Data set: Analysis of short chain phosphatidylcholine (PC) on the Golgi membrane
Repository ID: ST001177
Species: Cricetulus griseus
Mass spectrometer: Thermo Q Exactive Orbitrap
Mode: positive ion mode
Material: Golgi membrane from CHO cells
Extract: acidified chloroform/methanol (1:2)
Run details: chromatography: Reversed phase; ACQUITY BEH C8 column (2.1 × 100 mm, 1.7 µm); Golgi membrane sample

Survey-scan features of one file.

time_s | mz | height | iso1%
679 | 270.279 | 3.5e5 | -
680 | 482.325 | 5.1e5 | 21
682 | 684.342 | 5.0e5 | 43
682 | 802.054 | 3.8e5 | -
683 | 639.284 | 3.2e6 | 38
683 | 545.278 | 1.8e6 | 30
683 | 237.148 | 1.3e6 | 12
683 | 419.279 | 1.1e6 | 28
683 | 482.348 | 6.5e5 | 39
683 | 510.342 | 5.8e5 | 27
683 | 347.271 | 5.1e5 | 21
683 | 369.218 | 4.8e5 | -
683 | 437.290 | 4.6e5 | -
683 | 590.338 | 4.2e5 | -
683 | 329.279 | 4.0e5 | -
683 | 702.491 | 3.9e5 | 81
683 | 661.267 | 3.7e5 | 44
683 | 342.336 | 3.3e5 | -
685 | 282.279 | 5.1e6 | 21
685 | 283.263 | 1.9e6 | 21
685 | 540.392 | 1.1e6 | -
685 | 526.484 | 4.2e5 | 38
686 | 340.320 | 1.8e6 | 22
686 | 681.294 | 7.9e5 | 31
686 | 698.321 | 4.2e5 | -
686 | 454.424 | 4.0e5 | -
686 | 635.288 | 3.9e5 | 39
686 | 565.248 | 3.7e5 | -
687 | 562.407 | 8.3e5 | 36
687 | 540.757 | 4.9e5 | 34
687 | 490.315 | 4.2e5 | 33
687 | 353.245 | 3.5e5 | -
689 | 247.242 | 3.3e6 | 20
689 | 682.362 | 6.5e5 | 40
689 | 540.090 | 4.4e5 | 36
690 | 339.326 | 9.3e5 | 21
690 | 360.347 | 7.5e5 | 29
690 | 331.284 | 4.4e5 | 24
690 | 345.291 | 4.3e5 | 30
692 | 637.305 | 2.5e6 | 38
692 | 465.284 | 2.0e6 | 32
692 | 654.332 | 5.8e5 | 21
692 | 659.288 | 5.3e5 | 33
693 | 353.266 | 2.9e6 | 21
693 | 670.327 | 2.0e6 | 33
693 | 309.221 | 1.8e6 | 26
693 | 675.282 | 1.1e6 | 32
693 | 581.243 | 5.5e5 | 39
693 | 574.306 | 4.4e5 | 22
695 | 602.337 | 1.9e6 | 31
695 | 698.358 | 1.4e6 | 38
696 | 579.261 | 6.0e5 | 29
698 | 422.399 | 1.2e6 | 30
698 | 342.300 | 5.5e5 | 18
698 | 373.211 | 3.3e5 | 27
699 | 560.903 | 1.9e6 | 64
699 | 354.300 | 1.1e6 | 37
699 | 346.274 | 4.9e5 | -
700 | 684.379 | 4.6e6 | 38
700 | 661.303 | 2.0e6 | 35
702 | 611.326 | 2.6e6 | 38
702 | 367.284 | 5.3e5 | 20
702 | 508.376 | 4.5e5 | 35
702 | 295.263 | 4.2e5 | -
702 | 438.430 | 3.8e5 | 31
702 | 298.274 | 3.6e5 | -
702 | 301.252 | 3.4e5 | -
703 | 237.079 | 1.1e6 | -
703 | 376.342 | 4.1e5 | -
705 | 517.885 | 8.4e5 | 66
705 | 597.238 | 6.1e5 | 35
706 | 621.274 | 2.0e6 | -
706 | 314.305 | 8.3e5 | 19
706 | 361.286 | 5.8e5 | -
706 | 293.224 | 5.8e5 | 18
706 | 391.357 | 4.2e5 | 32
708 | 666.332 | 4.2e5 | 43
709 | 715.312 | 3.5e6 | 34
709 | 698.286 | 1.6e6 | 34
709 | 743.343 | 1.1e6 | 36
709 | 720.267 | 5.5e5 | 36
710 | 458.326 | 8.1e5 | 33
710 | 645.308 | 7.8e5 | 33
710 | 343.227 | 7.2e5 | 25
710 | 668.386 | 6.4e5 | 37
710 | 444.311 | 5.8e5 | 29
710 | 349.211 | 5.7e5 | 25
710 | 339.232 | 4.8e5 | 26
710 | 481.293 | 3.6e5 | 38
712 | 621.311 | 7.8e5 | 34
712 | 244.227 | 5.3e5 | -
712 | 695.311 | 4.1e5 | 38
713 | 357.300 | 1.6e6 | 24
713 | 395.256 | 3.8e5 | 23
715 | 475.297 | 1.3e6 | 31
715 | 520.355 | 8.8e5 | 34
715 | 429.298 | 4.9e5 | 29
715 | 393.372 | 3.7e5 | 29
715 | 497.279 | 3.3e5 | -
716 | 391.342 | 1.7e6 | 25
716 | 449.149 | 8.5e5 | 26
716 | 510.392 | 5.3e5 | 31
718 | 463.130 | 2.3e6 | 39
718 | 300.061 | 1.7e6 | 8
718 | 367.227 | 1.6e6 | 29
718 | 301.058 | 1.3e6 | 13
718 | 283.048 | 4.9e5 | -
718 | 416.243 | 3.4e5 | 35
718 | 322.078 | 3.3e5 | -
719 | 445.120 | 5.1e6 | 37
719 | 413.324 | 4.7e6 | 23
719 | 223.063 | 4.4e6 | 5
719 | 281.051 | 4.2e6 | -
719 | 623.326 | 3.4e6 | 38
719 | 225.043 | 2.6e6 | 3
719 | 508.189 | 1.6e6 | 37
719 | 429.089 | 1.4e6 | 40
719 | 298.081 | 9.2e5 | -
719 | 282.050 | 7.0e5 | -
719 | 227.022 | 6.5e5 | -
719 | 224.063 | 6.0e5 | -
719 | 480.157 | 4.6e5 | 34
719 | 248.059 | 4.4e5 | -
719 | 226.042 | 3.9e5 | -
719 | 411.308 | 3.8e5 | -
719 | 207.032 | 3.4e5 | -
720 | 581.277 | 1.6e6 | 31
720 | 576.321 | 1.2e6 | 35
720 | 659.493 | 6.4e5 | 82
720 | 439.997 | 6.0e5 | 79
720 | 597.252 | 4.5e5 | -
720 | 543.300 | 3.5e5 | 24
720 | 508.377 | 3.3e5 | 47
722 | 269.153 | 3.9e6 | 20
722 | 325.216 | 2.1e6 | 24
722 | 837.620 | 1.0e6 | 55
722 | 213.091 | 4.9e5 | -
722 | 370.274 | 4.8e5 | 23
722 | 342.242 | 4.1e5 | -
722 | 476.337 | 4.1e5 | 35
723 | 419.313 | 3.1e6 | 53
723 | 373.237 | 4.1e5 | 31
725 | 621.274 | 2.5e6 | 62
725 | 399.253 | 5.9e5 | 26
725 | 666.332 | 4.0e5 | -
726 | 283.263 | 3.4e6 | 20
726 | 265.252 | 2.8e6 | 21
726 | 715.312 | 2.5e6 | 38
726 | 698.286 | 1.0e6 | 36
726 | 743.343 | 8.9e5 | 42
726 | 361.240 | 6.4e5 | 19
726 | 305.245 | 5.9e5 | 16
726 | 720.268 | 4.6e5 | 32
728 | 247.242 | 1.2e6 | 21
729 | 279.268 | 5.0e5 | -
730 | 376.295 | 1.8e6 | 43
730 | 751.583 | 9.1e5 | 48
730 | 398.399 | 3.6e5 | -
730 | 375.323 | 3.5e5 | -
732 | 517.902 | 5.0e6 | 71
732 | 369.297 | 3.3e6 | 22
732 | 536.408 | 1.2e6 | 37
732 | 345.604 | 1.0e6 | 67
732 | 419.255 | 6.0e5 | 21
732 | 538.424 | 5.2e5 | -
732 | 436.282 | 5.0e5 | 30
732 | 384.347 | 5.0e5 | 26
732 | 315.289 | 4.1e5 | 21
732 | 362.301 | 3.8e5 | -
733 | 340.321 | 2.7e6 | 24
733 | 341.247 | 1.4e6 | 32
733 | 311.294 | 1.3e6 | 21
733 | 379.275 | 6.8e5 | 24
735 | 355.226 | 3.7e6 | 27
735 | 341.305 | 1.3e6 | 20
735 | 444.310 | 7.4e5 | 29
735 | 303.232 | 6.0e5 | 18
735 | 293.226 | 4.4e5 | 25
736 | 612.483 | 1.2e6 | 40
736 | 466.330 | 4.5e5 | 41
736 | 400.284 | 3.7e5 | 36
736 | 455.325 | 3.3e5 | 62
738 | 621.310 | 1.7e6 | -
738 | 322.216 | 6.1e5 | 33
738 | 439.284 | 4.0e5 | 35
739 | 597.237 | 1.1e6 | 35
740 | 317.247 | 5.8e5 | 24
740 | 357.242 | 3.3e5 | -
742 | 751.619 | 3.8e6 | -
742 | 709.500 | 1.7e6 | 75
742 | 494.360 | 1.7e6 | 33
742 | 473.335 | 1.1e6 | 87
742 | 553.281 | 7.5e5 | 26
743 | 509.905 | 4.8e5 | 67
743 | 495.251 | 3.7e5 | -
743 | 335.294 | 3.3e5 | -
745 | 502.353 | 1.9e6 | 30
745 | 479.276 | 8.8e5 | 28
745 | 623.290 | 5.5e5 | 48
745 | 870.118 | 4.5e5 | -
